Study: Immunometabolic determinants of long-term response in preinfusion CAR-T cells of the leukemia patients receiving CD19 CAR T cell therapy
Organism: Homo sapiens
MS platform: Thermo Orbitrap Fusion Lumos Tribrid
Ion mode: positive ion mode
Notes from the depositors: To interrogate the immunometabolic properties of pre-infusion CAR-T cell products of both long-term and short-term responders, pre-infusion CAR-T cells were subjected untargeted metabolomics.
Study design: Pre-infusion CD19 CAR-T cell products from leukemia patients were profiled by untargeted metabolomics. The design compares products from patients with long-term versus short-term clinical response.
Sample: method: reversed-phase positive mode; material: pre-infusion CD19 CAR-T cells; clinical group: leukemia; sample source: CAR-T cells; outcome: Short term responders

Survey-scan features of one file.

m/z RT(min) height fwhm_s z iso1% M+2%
128.1181 9.64 9.1e5 13 - - -
155.1291 9.64 6.1e5 3 - - -
336.3263 9.64 5.5e5 3 1 24 -
169.1446 9.64 2.9e5 9 - - -
428.3372 9.64 2.5e5 4 - - -
208.1556 9.64 1.7e5 8 - - -
376.3186 9.64 1.4e5 2 - - -
154.9902 9.64 1.6e5 15 - - -
125.0902 9.65 9.7e5 4 - - -
600.4685 9.66 4.3e5 2 - - -
136.0868 9.68 1.2e6 5 - - -
138.1024 9.68 1.0e6 7 - - -
179.0928 9.68 9.5e5 5 - - -
123.0792 9.68 9.1e5 4 - - -
135.0791 9.68 2.6e5 5 - - -
145.0972 9.68 1.7e5 2 - - -
178.1340 9.68 1.5e5 20 - - -
178.2842 9.69 5.4e5 3 - - -
556.4422 9.69 3.6e5 4 1 37 -
322.0779 9.70 5.1e5 3 - - -
445.1204 9.71 1.2e6 3 1 35 22
248.0590 9.71 9.1e5 3 - - -
281.0511 9.71 8.3e5 3 - - -
480.1574 9.71 8.0e5 3 1 37 22
149.0449 9.71 3.5e5 3 - - -
429.0889 9.71 3.2e5 6 1 45 -
167.0554 9.71 2.4e5 4 - - -
224.0633 9.71 2.4e5 3 - - -
225.0430 9.71 2.0e5 2 - - -
225.0607 9.71 1.8e5 3 - - -
193.1448 9.71 1.6e5 11 - - -
485.1126 9.71 1.5e5 2 - - -
376.3187 9.74 5.5e5 4 1 29 -
124.0523 9.74 4.9e5 4 - - -
468.3897 9.74 4.7e5 4 - - -
319.2997 9.74 3.0e5 4 1 22 -
242.2480 9.74 2.7e5 5 - - -
549.4162 9.74 1.5e5 4 - - -
407.3366 9.74 1.4e5 3 - - -
121.0634 9.75 3.2e5 9 - - -
125.0840 9.75 1.6e5 10 - - -
124.0523 9.76 4.7e5 2 - - -
166.0974 9.76 3.3e5 7 - - -
157.1335 9.76 1.5e5 52 - - -
178.2854 9.77 7.8e5 4 - - -
202.0888 9.77 2.0e5 7 - - -
169.1447 9.78 2.2e5 4 - - -
138.1025 9.79 9.9e5 5 - - -
531.2744 9.80 8.8e5 4 1 34 -
178.2824 9.80 4.0e5 5 - - -
548.3011 9.80 3.5e5 5 1 43 -
576.4107 9.80 1.6e5 6 - - -
111.0915 9.81 1.2e6 3 - - -
767.3801 9.81 3.6e5 2 - - -
682.3632 9.82 9.2e5 3 1 40 -
680.3477 9.82 8.7e5 3 1 38 -
972.4807 9.82 6.8e5 2 2 118 -
1291.1305 9.82 6.1e5 2 2 180 -
1273.6024 9.82 2.5e5 2 - - -
658.5103 9.83 3.5e5 6 1 42 -
702.5363 9.83 2.5e5 6 - - -
335.2946 9.83 1.2e6 3 1 19 -
374.3030 9.83 6.5e5 4 1 30 -
410.3744 9.83 2.3e5 4 - - -
425.4106 9.83 2.2e5 3 - - -
307.2998 9.83 1.4e5 3 - - -
178.2853 9.84 5.2e5 5 - - -
111.0916 9.85 1.2e6 2 - - -
269.0995 9.86 5.5e5 11 1 18 -
653.4417 9.87 3.3e5 6 1 43 -
670.4682 9.88 3.0e5 6 1 49 -
578.4371 9.89 1.8e5 6 - - -
128.1181 9.90 1.2e6 3 - - -
176.0931 9.90 1.2e6 3 - - -
130.1589 9.90 1.1e6 64 - - -
190.1088 9.90 1.1e6 3 - - -
155.1291 9.90 9.1e5 2 - - -
167.1290 9.90 9.1e5 2 - - -
170.0923 9.90 8.5e5 2 - - -
570.4578 9.90 8.2e5 5 1 27 -
139.0977 9.90 7.9e5 2 - - -
154.0975 9.90 7.4e5 3 - - -
114.1024 9.90 7.4e5 2 - - -
129.1021 9.90 7.1e5 2 - - -
140.1181 9.90 6.5e5 3 - - -
204.1243 9.90 6.3e5 3 - - -
195.0877 9.90 5.6e5 2 - - -
142.0974 9.90 5.6e5 2 - - -
179.1292 9.90 5.6e5 3 - - -
156.0767 9.90 5.4e5 2 - - -
231.1354 9.90 5.4e5 2 - - -
152.1182 9.90 5.3e5 4 - - -
194.1401 9.90 5.1e5 3 - - -
614.4840 9.90 5.1e5 6 1 37 -
180.1244 9.90 4.9e5 2 - - -
206.1399 9.90 4.9e5 3 - - -
208.1192 9.90 4.5e5 2 - - -
125.1072 9.90 4.5e5 3 - - -
181.1085 9.90 4.4e5 4 - - -
203.1038 9.90 4.2e5 2 - - -
219.1354 9.90 4.1e5 2 - - -
168.1131 9.90 3.8e5 2 - - -
183.1241 9.90 3.7e5 4 - - -
191.1291 9.90 3.6e5 4 - - -
156.1131 9.90 3.5e5 4 - - -
123.0665 9.90 3.5e5 3 - - -
181.1449 9.90 3.3e5 2 - - -
131.0814 9.90 3.1e5 2 - - -
164.0930 9.90 2.9e5 7 - - -
218.1399 9.90 2.8e5 3 - - -
233.1511 9.90 2.8e5 4 - - -
193.1447 9.90 2.3e5 3 - - -
158.0923 9.90 2.2e5 4 - - -
208.1556 9.90 2.0e5 3 - - -
245.1511 9.90 1.9e5 3 - - -
302.2511 9.90 1.9e5 6 - - -
174.0773 9.90 1.7e5 5 - - -
207.1240 9.90 1.6e5 3 - - -
270.1461 9.90 1.6e5 4 - - -
117.0657 9.90 1.6e5 4 - - -
164.0818 9.90 1.4e5 13 - - -
526.4317 9.91 1.0e6 5 1 32 -
284.2405 9.91 2.1e5 3 - - -
133.0759 9.91 1.5e5 8 - - -
134.0712 9.92 4.8e5 5 - - -
124.0523 9.92 4.2e5 5 - - -
121.0634 9.92 3.8e5 12 - - -
464.3584 9.94 3.8e5 3 - - -
399.3083 9.95 1.5e5 6 - - -
239.1492 9.95 1.5e5 19 - - -
394.3528 9.96 1.1e6 6 1 20 -
178.2852 9.96 9.6e5 5 - - -
242.2480 9.96 4.8e5 4 - - -
350.3267 9.96 4.3e5 6 - - -
994.2429 9.96 3.5e5 3 - - -
355.2823 9.96 3.4e5 3 - - -
603.5347 9.96 3.2e5 6 - - -
377.3263 9.96 3.0e5 6 - - -
927.7034 9.96 2.8e5 7 - - -
313.2740 9.96 2.7e5 4 - - -
443.3345 9.96 2.6e5 5 - - -
142.1590 9.96 2.5e5 12 - - -
773.6247 9.96 1.8e5 6 - - -
187.1078 9.96 1.8e5 10 - - -
522.3557 9.96 1.8e5 10 - - -
333.3002 9.96 1.7e5 5 - - -
802.6879 9.96 1.7e5 6 - - -
271.1726 9.96 1.6e5 8 - - -
788.6732 9.96 1.6e5 7 - - -
924.7879 9.96 1.5e5 10 - - -
1059.7810 9.96 1.4e5 25 - - -
895.7354 9.96 1.4e5 3 - - -
387.3107 9.97 7.6e5 4 1 23 -
422.3480 9.97 2.0e5 3 - - -
137.0820 10.00 6.8e5 3 - - -
352.3211 10.01 8.9e5 5 - - -
683.3475 10.01 2.6e5 2 - - -
550.6289 10.02 5.6e5 4 1 43 -
381.3366 10.03 2.1e5 4 - - -
124.0524 10.06 4.4e5 16 - - -
850.2511 10.08 9.1e5 9 - - -
851.2518 10.08 8.6e5 7 1 77 40
178.2845 10.08 5.5e5 2 - - -
125.0840 10.08 3.1e5 4 - - -
124.0921 10.08 2.9e5 8 - - -
214.1087 10.08 2.6e5 3 - - -
124.0905 10.08 2.6e5 3 - - -
162.0900 10.08 2.2e5 12 - - -
165.9828 10.08 1.7e5 4 - - -
520.5091 10.08 1.7e5 8 - - -
433.3507 10.08 1.6e5 6 - - -
607.4584 10.09 2.7e5 4 - - -
202.0886 10.09 1.8e5 6 - - -
142.0974 10.12 1.2e6 2 - - -
219.1353 10.12 1.2e6 2 - - -
175.0978 10.12 1.2e6 9 - - -
181.1085 10.12 1.2e6 2 - - -
195.0876 10.12 1.2e6 3 - - -
218.1400 10.12 1.1e6 2 - - -
109.0760 10.12 1.1e6 2 - - -
156.0767 10.12 1.0e6 2 - - -
125.1073 10.12 1.0e6 2 - - -
183.1242 10.12 1.0e6 4 - - -
127.0865 10.12 1.0e6 4 - - -
118.1226 10.12 9.9e5 4 - - -
115.0865 10.12 9.6e5 2 - - -
155.0927 10.12 9.6e5 3 - - -
195.1234 10.12 9.5e5 2 - - -
188.0931 10.12 9.5e5 2 - - -
194.1037 10.12 9.4e5 3 - - -
208.1193 10.12 9.4e5 2 - - -
191.1292 10.12 9.3e5 2 - - -
168.1131 10.12 9.3e5 3 - - -
229.1197 10.12 9.0e5 2 - - -
193.1084 10.12 9.0e5 2 - - -
125.0821 10.12 9.0e5 2 - - -
164.0930 10.12 8.9e5 2 - - -
113.1072 10.12 8.8e5 29 - - -
123.0665 10.12 8.2e5 2 - - -
233.1511 10.12 8.2e5 3 - - -
